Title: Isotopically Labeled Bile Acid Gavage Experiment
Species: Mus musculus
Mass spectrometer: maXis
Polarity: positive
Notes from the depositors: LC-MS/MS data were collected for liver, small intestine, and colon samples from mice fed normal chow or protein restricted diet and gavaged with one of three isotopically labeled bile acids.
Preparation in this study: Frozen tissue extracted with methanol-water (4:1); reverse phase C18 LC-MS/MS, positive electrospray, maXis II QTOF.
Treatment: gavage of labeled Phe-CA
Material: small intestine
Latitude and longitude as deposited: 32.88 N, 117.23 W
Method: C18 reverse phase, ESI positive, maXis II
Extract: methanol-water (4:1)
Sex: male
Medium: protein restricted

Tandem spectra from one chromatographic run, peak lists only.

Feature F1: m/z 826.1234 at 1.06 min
[188.070 / 35; 189.074 / 4; 205.096 / 15; 206.098 / 4; 622.030 / 100; 623.030 / 12]

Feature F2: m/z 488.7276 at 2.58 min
[120.080 / 100; 121.083 / 9; 129.066 / 6; 140.080 / 5; 158.092 / 4; 173.054 / 5; 175.117 / 13; 177.101 / 19; 212.137 / 6; 244.090 / 5; 255.145 / 25; 256.146 / 7; 272.171 / 11; 276.133 / 7; 288.085 / 7; 343.208 / 31; 344.212 / 5; 359.118 / 5; 458.234 / 10; 459.237 / 5]

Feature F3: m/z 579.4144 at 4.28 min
[120.081 / 4; 130.085 / 4; 136.076 / 4; 137.097 / 4; 163.112 / 3; 172.111 / 10; 173.103 / 4; 261.089 / 4; 275.200 / 6; 285.132 / 4; 293.209 / 5; 295.125 / 4; 301.005 / 4; 333.216 / 4; 526.357 / 4; 536.234 / 5; 540.285 / 4; 577.301 / 4; 577.407 / 4; 579.412 / 100]

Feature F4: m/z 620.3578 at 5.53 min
[145.062 / 5; 162.021 / 9; 179.048 / 8; 263.236 / 7; 287.948 / 4; 289.940 / 6; 331.952 / 10; 333.953 / 4; 351.958 / 7; 353.961 / 4; 373.962 / 6; 393.972 / 24; 395.965 / 6; 413.977 / 14; 415.974 / 10; 455.987 / 17; 457.982 / 7; 475.994 / 19; 477.989 / 35; 540.006 / 100; 541.008 / 12; 558.017 / 30]

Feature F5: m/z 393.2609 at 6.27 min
[98.982 / 5; 107.085 / 7; 156.077 / 5; 193.083 / 5; 227.056 / 5; 379.313 / 11; 393.261 / 100]

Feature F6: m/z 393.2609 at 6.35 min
[379.309 / 13; 391.243 / 4; 393.260 / 100]

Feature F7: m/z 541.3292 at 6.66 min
[104.107 / 35; 146.982 / 20; 339.290 / 13; 485.263 / 100; 486.266 / 16]

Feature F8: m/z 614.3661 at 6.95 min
[122.061 / 7; 123.040 / 4; 140.071 / 10; 146.980 / 5; 158.081 / 35; 176.091 / 19; 220.036 / 5; 223.096 / 4; 283.961 / 9; 294.074 / 6; 341.305 / 100; 342.306 / 23; 487.284 / 7; 542.324 / 8; 546.349 / 11; 547.358 / 5; 560.338 / 18; 561.328 / 5; 611.356 / 5]

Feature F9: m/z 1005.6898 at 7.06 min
[104.107 / 8; 184.073 / 12; 506.358 / 5; 524.371 / 100; 525.374 / 32; 526.378 / 7; 546.353 / 12]

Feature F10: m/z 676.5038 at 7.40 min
[348.242 / 21; 348.743 / 8; 351.251 / 100; 352.254 / 14]

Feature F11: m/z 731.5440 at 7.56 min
[184.073 / 41; 374.257 / 7; 377.266 / 100; 378.270 / 23]

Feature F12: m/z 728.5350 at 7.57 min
[184.072 / 23; 337.206 / 6; 377.265 / 100; 378.268 / 17]
